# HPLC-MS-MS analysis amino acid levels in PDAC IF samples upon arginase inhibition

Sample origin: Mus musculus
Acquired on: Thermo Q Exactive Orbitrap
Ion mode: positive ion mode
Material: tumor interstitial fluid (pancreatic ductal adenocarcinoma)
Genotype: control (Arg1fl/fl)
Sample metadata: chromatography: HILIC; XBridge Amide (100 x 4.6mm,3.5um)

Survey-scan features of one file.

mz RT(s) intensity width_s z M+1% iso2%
120.9403 628 5.6e4 18 - - -
318.8996 628 5.5e4 13 - - -
380.8997 628 5.4e4 10 - - -
286.9422 628 4.1e4 27 - - -
188.9088 628 3.8e4 9 - - -
263.9384 628 3.7e4 16 - - -
308.8495 628 3.6e4 7 - - -
408.0161 628 3.6e4 9 - - -
203.9620 628 3.3e4 21 - - -
286.8680 628 3.2e4 18 - - -
290.8836 628 3.1e4 9 - - -
222.8883 628 2.6e4 10 - - -
95.0603 629 5.2e5 25 - - -
122.9454 629 2.5e5 38 - - -
184.9197 629 2.3e5 16 - - -
113.0838 629 1.1e5 15 - - -
326.0135 629 1.1e5 27 - - -
184.0627 629 7.0e4 29 - - -
242.8782 629 6.1e4 15 - - -
270.8943 629 6.0e4 14 - - -
312.8916 629 5.7e4 16 - - -
265.9306 629 4.0e4 21 - - -
334.8734 629 3.5e4 10 - - -
354.8761 629 3.2e4 7 - - -
180.9783 630 2.0e5 53 - - -
268.0294 630 1.1e5 21 - - -
98.9187 630 1.0e5 88 - - -
80.9537 630 8.5e4 32 - - -
350.0320 630 6.0e4 14 - - -
168.9634 630 6.0e4 18 - - -
285.9953 630 5.9e4 36 - - -
266.8652 630 4.5e4 18 - - -
105.1103 632 8.2e4 60 - - -
261.1306 632 7.0e4 45 - - -
143.1177 632 3.7e4 19 - - -
238.9367 632 2.6e4 33 - - -
283.9666 632 2.6e4 11 - - -
206.0633 633 2.9e4 38 - - -
200.8937 635 5.5e4 18 - - -
318.9472 635 3.3e4 27 - - -
187.1551 635 2.6e4 22 - - -
160.9012 636 6.1e5 40 - - -
201.9640 636 2.8e5 46 - - -
278.9550 636 1.7e5 56 - - -
264.0136 636 1.2e5 44 - - -
217.1043 636 8.5e4 76 - - -
284.0032 636 5.0e4 24 - - -
198.0885 636 4.9e4 55 - - -
369.0555 636 4.2e4 35 - - -
136.9142 636 3.4e4 29 - - -
198.9888 636 3.4e4 35 - - -
218.8597 636 3.3e4 26 - - -
239.9199 636 3.2e4 61 - - -
240.0153 636 3.2e4 41 - - -
259.9226 636 2.6e4 29 - - -
244.0109 638 2.8e5 47 - - -
160.1331 638 1.0e5 46 - - -
147.0779 638 4.5e4 9 - - -
283.0449 638 2.7e4 38 - - -
183.1128 638 2.7e4 66 - - -
158.9219 641 1.2e5 80 - - -
179.9944 641 5.4e4 58 - - -
266.0106 641 3.8e4 45 - - -
184.0449 641 3.6e4 14 - - -
125.0902 641 2.4e4 70 - - -
184.0645 643 1.6e5 20 - - -
304.0316 643 7.1e4 52 - - -
347.0736 643 5.9e4 44 - - -
181.1196 643 3.9e4 83 - - -
153.1020 643 2.8e4 55 - - -
143.0297 644 7.1e4 52 - - -
243.0990 646 2.8e4 56 - - -
96.9277 647 3.7e4 85 - - -
484.2758 647 3.7e4 12 - - -
79.0430 647 3.2e4 77 - - -
184.0866 647 3.0e4 55 - - -
142.0321 647 2.5e4 26 - - -
165.0878 649 2.5e5 69 - - -
223.0323 649 8.2e4 49 - - -
242.6416 649 7.4e4 15 - - -
185.0705 649 6.7e4 50 - - -
325.0919 649 6.5e4 41 - - -
348.0695 649 5.9e4 53 - - -
301.9692 649 4.2e4 56 - - -
132.1068 649 2.6e4 31 - - -
184.0817 650 1.5e5 52 - - -
186.0771 650 1.5e5 50 - - -
162.1122 650 9.4e4 125 - - -
148.0602 650 7.4e4 97 - - -
337.1455 650 3.8e4 75 - - -
341.9872 650 3.3e4 53 - - -
132.0769 650 3.1e4 58 - - -
147.0783 652 5.0e4 38 - - -
364.0437 652 4.2e4 46 - - -
151.0863 653 2.7e4 58 - - -
179.9822 655 1.7e5 79 - - -
237.9786 655 1.3e5 67 - - -
224.0271 655 1.1e5 53 - - -
282.0409 655 6.7e4 56 - - -
242.1261 655 6.2e4 44 - - -
176.8751 655 5.8e4 67 - - -
124.9997 655 4.1e4 52 - - -
281.9847 655 3.0e4 53 - - -
197.9606 655 2.8e4 56 - - -
166.0513 655 2.7e4 51 - - -
132.1211 655 2.5e4 66 - - -
123.0552 656 6.6e5 30 - - -
156.0766 656 1.7e5 71 - - -
399.1438 656 1.0e5 26 - - -
367.1386 656 9.6e4 41 - - -
434.8912 656 8.4e4 12 - - -
389.1205 656 4.4e4 40 - - -
217.9380 656 4.2e4 83 - - -
395.1948 656 3.2e4 61 - - -
60.0576 656 2.9e4 79 - - -
83.0578 656 2.6e4 65 - - -
417.8644 658 3.1e4 11 - - -
184.0891 658 2.8e4 35 - - -
164.0738 659 1.5e5 25 - - -
279.9875 659 7.7e4 63 - - -
206.0770 659 4.0e4 92 - - -
324.1578 659 3.8e4 66 - - -
308.0906 659 3.3e4 73 - - -
172.1190 659 2.8e4 57 - - -
168.1228 659 2.7e4 55 - - -
152.0703 659 2.7e4 67 - - -
184.0662 661 1.4e5 20 - - -
262.0503 661 7.0e4 41 - - -
323.0674 661 5.0e4 60 - - -
259.9849 661 4.5e4 49 - - -
138.1159 661 4.2e4 28 - - -
225.0718 661 3.8e4 79 - - -
166.0975 661 3.3e4 77 - - -
198.0523 661 2.9e4 77 - - -
110.0712 661 2.7e4 88 - - -
274.2374 661 2.6e4 61 - - -
208.1329 661 2.5e4 43 - - -
139.1226 662 3.5e4 63 - - -
287.2518 662 2.7e4 55 - - -
367.0931 664 2.7e4 66 - - -
302.2433 665 4.1e4 60 - - -
207.1237 667 2.8e4 63 - - -
184.1020 668 2.5e4 43 - - -
181.1700 668 2.5e4 61 - - -
260.2218 670 2.6e4 58 - - -
196.8775 676 4.7e4 69 - - -
263.2044 676 2.5e4 58 - - -
295.9613 676 2.5e4 53 - - -
351.1575 678 4.2e4 60 - - -
132.1068 678 2.6e4 26 - - -
184.0650 681 1.1e5 47 - - -
294.9288 681 3.5e4 61 - - -
274.2738 681 2.6e4 47 - - -
149.1284 682 1.8e5 20 - - -
114.8926 682 8.6e4 58 - - -
123.9407 682 3.0e4 74 - - -
200.0420 684 2.5e4 56 - - -
153.0900 685 2.6e5 61 - - -
117.1134 687 1.9e5 64 - - -
147.0784 687 5.2e4 15 - - -
155.0870 693 8.3e4 60 - - -
196.9522 693 7.1e4 69 - - -
225.1319 693 2.6e4 26 - - -
140.0018 694 4.2e5 204 1 5 -
201.0262 694 4.7e4 75 - - -
241.1058 694 2.6e4 20 - - -
334.0819 694 2.6e4 69 - - -
317.0554 696 6.4e4 88 - - -
139.1229 698 3.8e4 76 - - -
138.0913 698 3.1e4 70 - - -
265.2119 698 2.5e4 63 - - -
176.1390 698 2.4e4 66 - - -
140.1008 699 5.9e5 12 - - -
279.6857 699 8.7e4 24 - - -
240.0381 699 4.8e4 39 - - -
147.0843 699 3.3e4 69 - - -
142.1226 699 3.2e4 80 - - -
444.3308 699 2.5e4 12 - - -
121.0873 701 3.3e5 6 - - -
140.8835 701 1.5e5 7 - - -
139.3381 701 1.5e5 4 - - -
122.1090 701 1.2e5 6 - - -
140.1637 701 9.9e4 13 - - -
298.0220 701 5.7e4 31 - - -
258.0040 701 4.9e4 43 - - -
184.0455 701 4.4e4 27 - - -
375.0978 701 3.4e4 15 - - -
154.2154 701 3.3e4 14 - - -
89.1073 701 2.5e4 65 - - -
127.1229 702 1.9e5 57 - - -
204.1472 702 1.1e5 15 - - -
122.0761 702 9.1e4 18 - - -
168.1390 702 8.5e4 18 - - -
260.1077 702 8.3e4 27 - - -
190.1376 702 7.2e4 22 - - -
301.1518 702 6.2e4 11 - - -
133.0917 702 5.9e4 7 - - -
273.9780 702 5.6e4 59 - - -
175.1440 702 5.1e4 22 - - -
260.0578 702 4.9e4 14 - - -
